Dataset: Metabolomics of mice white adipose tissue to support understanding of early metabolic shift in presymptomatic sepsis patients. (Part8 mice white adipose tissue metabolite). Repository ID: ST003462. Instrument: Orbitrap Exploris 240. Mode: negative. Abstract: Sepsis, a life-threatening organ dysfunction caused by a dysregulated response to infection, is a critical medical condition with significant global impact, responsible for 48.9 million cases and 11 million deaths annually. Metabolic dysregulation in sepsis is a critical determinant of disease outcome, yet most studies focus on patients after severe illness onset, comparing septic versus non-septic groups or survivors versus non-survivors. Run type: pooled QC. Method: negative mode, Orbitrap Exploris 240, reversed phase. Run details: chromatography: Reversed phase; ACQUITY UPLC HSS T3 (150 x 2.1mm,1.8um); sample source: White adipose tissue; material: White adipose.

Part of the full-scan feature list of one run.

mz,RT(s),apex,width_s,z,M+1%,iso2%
199.851,861,3.8e4,10,-,-,-
417.848,861,3.7e4,9,-,-,-
158.893,861,3.3e4,9,-,-,-
594.839,862,4.0e4,9,-,-,-
206.855,862,4.0e4,26,-,-,-
186.934,862,3.8e4,33,-,-,-
297.925,862,4.8e4,49,-,-,-
598.854,862,3.8e4,17,-,-,-
154.974,862,3.4e4,26,-,-,-
404.954,863,4.2e4,22,-,-,-
325.907,863,3.8e4,35,-,-,-
340.203,863,3.7e4,6,-,-,-
195.855,863,3.6e4,16,-,-,-
475.196,864,8.2e4,11,-,-,-
191.932,864,4.8e4,21,-,-,-
419.240,864,3.7e4,6,-,-,-
445.239,864,6.6e4,16,-,-,-
442.152,864,4.5e4,10,-,-,-
538.187,864,3.9e4,5,-,-,-
306.859,864,3.8e4,7,-,-,-
136.892,864,3.7e4,8,-,-,-
293.179,864,3.4e4,6,-,-,-
330.899,864,3.3e4,25,-,-,-
616.766,864,3.3e4,5,-,-,-
587.126,864,3.3e4,9,-,-,-
261.881,864,3.2e4,7,-,-,-
231.871,864,3.2e4,5,-,-,-
470.198,865,8.8e4,12,1,47,-
444.106,865,7.0e4,13,-,-,-
319.889,865,4.1e4,11,-,-,-
203.074,865,3.9e4,10,-,-,-
156.895,865,3.7e4,29,-,-,-
539.825,865,3.4e4,4,-,-,-
401.958,865,3.3e4,6,-,-,-
450.184,866,1.4e5,9,1,24,36
454.135,866,1.3e5,15,-,-,-
446.103,866,6.6e4,14,-,-,-
487.170,866,6.6e4,11,-,-,-
440.156,866,6.3e4,13,-,-,-
463.162,866,4.4e4,5,-,-,-
426.829,866,4.0e4,21,-,-,-
136.872,866,3.8e4,19,-,-,-
404.161,866,3.7e4,8,-,-,-
425.170,866,1.7e5,13,1,32,-
383.190,866,1.3e5,12,-,-,-
402.164,866,1.0e5,13,-,-,-
241.914,866,6.3e4,31,-,-,-
712.459,866,5.5e4,11,1,59,-
503.156,866,4.9e4,15,-,-,-
142.929,866,4.1e4,7,-,-,-
385.163,866,3.8e4,21,-,-,-
191.937,866,3.5e4,4,-,-,-
460.213,867,1.7e5,10,1,29,-
219.951,867,1.2e5,4,-,-,-
328.891,867,3.5e4,28,-,-,-
701.155,867,3.2e4,7,-,-,-
575.125,868,5.3e4,12,-,-,-
565.097,868,4.6e4,11,-,-,-
464.803,868,3.8e4,52,-,-,-
230.905,868,3.3e4,9,-,-,-
355.849,868,3.3e4,13,-,-,-
333.865,868,3.2e4,13,-,-,-
500.156,868,3.2e4,11,-,-,-
633.167,868,6.5e4,11,-,-,-
410.198,868,3.9e4,12,-,-,-
501.155,868,3.9e4,12,-,-,-
414.851,868,3.8e4,17,-,-,-
340.203,868,3.5e4,4,-,-,-
456.132,869,9.3e4,15,-,-,-
473.191,869,6.3e4,12,-,-,-
202.929,869,4.0e4,20,-,-,-
641.776,869,3.3e4,5,-,-,-
455.138,870,4.1e4,8,-,-,-
474.781,870,3.7e4,17,-,-,-
327.906,870,3.6e4,38,-,-,-
582.881,870,3.4e4,15,-,-,-
468.817,870,4.5e4,20,-,-,-
541.824,870,3.6e4,7,-,-,-
556.720,870,3.4e4,7,-,-,-
305.870,870,3.4e4,9,-,-,-
219.951,871,1.2e5,5,-,-,-
496.790,871,4.3e4,9,-,-,-
216.870,871,3.8e4,16,-,-,-
293.179,871,3.7e4,8,-,-,-
257.920,872,4.2e4,70,-,-,-
444.879,872,3.7e4,5,-,-,-
178.904,872,4.1e4,5,-,-,-
134.875,873,4.2e4,5,-,-,-
594.838,874,3.8e4,7,-,-,-
343.893,874,3.7e4,10,-,-,-
89.941,875,3.1e4,7,-,-,-
417.848,876,3.5e4,7,-,-,-
182.902,876,3.2e4,18,-,-,-
201.867,876,5.4e4,18,-,-,-
171.947,876,4.5e4,32,-,-,-
224.909,876,3.7e4,24,-,-,-
176.949,876,3.6e4,16,-,-,-
344.864,876,3.4e4,7,-,-,-
219.951,877,1.2e5,9,-,-,-
790.695,877,3.6e4,6,-,-,-
550.800,877,3.6e4,19,-,-,-
321.889,877,3.4e4,16,-,-,-
187.098,877,3.3e4,11,-,-,-
630.764,877,3.3e4,5,-,-,-
308.864,878,5.0e4,15,-,-,-
124.891,878,4.3e4,28,-,-,-
611.717,878,3.8e4,7,-,-,-
147.942,878,3.8e4,15,-,-,-
530.793,878,3.4e4,6,-,-,-
305.870,878,3.3e4,16,-,-,-
102.934,878,7.7e4,13,-,-,-
154.974,878,4.1e4,18,-,-,-
262.858,878,3.9e4,5,-,-,-
181.907,878,3.8e4,11,-,-,-
519.778,878,3.6e4,22,-,-,-
756.741,878,3.3e4,10,-,-,-
535.807,879,4.3e4,10,-,-,-
186.934,879,4.0e4,15,-,-,-
579.811,879,3.5e4,6,-,-,-
403.849,879,3.4e4,5,-,-,-
276.896,879,3.9e4,17,-,-,-
556.720,880,3.5e4,7,-,-,-
624.708,880,3.3e4,11,-,-,-
201.867,881,5.3e4,4,-,-,-
397.138,881,3.8e4,6,-,-,-
594.838,881,3.4e4,3,-,-,-
86.947,881,3.2e4,19,-,-,-
462.877,881,5.5e4,6,-,-,-
507.876,881,3.4e4,16,-,-,-
256.921,881,3.4e4,6,-,-,-
394.817,882,3.6e4,14,-,-,-
102.957,882,3.3e4,5,-,-,-
518.831,883,4.6e4,86,-,-,-
101.981,883,4.1e4,14,-,-,-
206.855,883,3.7e4,15,-,-,-
437.814,883,3.5e4,16,-,-,-
223.902,886,1.2e5,14,-,-,-
330.827,886,3.3e4,6,-,-,-
455.787,886,3.2e4,6,-,-,-
219.951,887,1.0e5,7,-,-,-
452.923,887,4.3e4,14,-,-,-
793.691,887,3.6e4,10,-,-,-
350.857,887,3.4e4,10,-,-,-
222.841,887,3.3e4,17,-,-,-
171.947,887,3.3e4,4,-,-,-
398.887,887,3.2e4,18,-,-,-
541.824,887,3.2e4,5,-,-,-
407.879,887,3.4e4,26,-,-,-
128.871,887,3.2e4,12,-,-,-
165.894,887,3.2e4,7,-,-,-
553.876,888,3.4e4,13,-,-,-
236.920,888,3.4e4,7,-,-,-
250.884,889,4.6e4,39,-,-,-
556.720,889,3.6e4,10,-,-,-
216.870,889,3.6e4,8,-,-,-
756.740,889,3.5e4,5,-,-,-
112.988,889,3.4e4,7,-,-,-
690.750,889,3.3e4,14,-,-,-
209.919,889,3.7e4,10,-,-,-
451.808,890,3.3e4,6,-,-,-
141.936,891,4.2e4,46,-,-,-
778.711,891,3.6e4,7,-,-,-
678.797,891,3.5e4,9,-,-,-
187.098,891,3.2e4,3,-,-,-
173.876,895,3.2e4,12,-,-,-
178.949,895,3.1e4,4,-,-,-
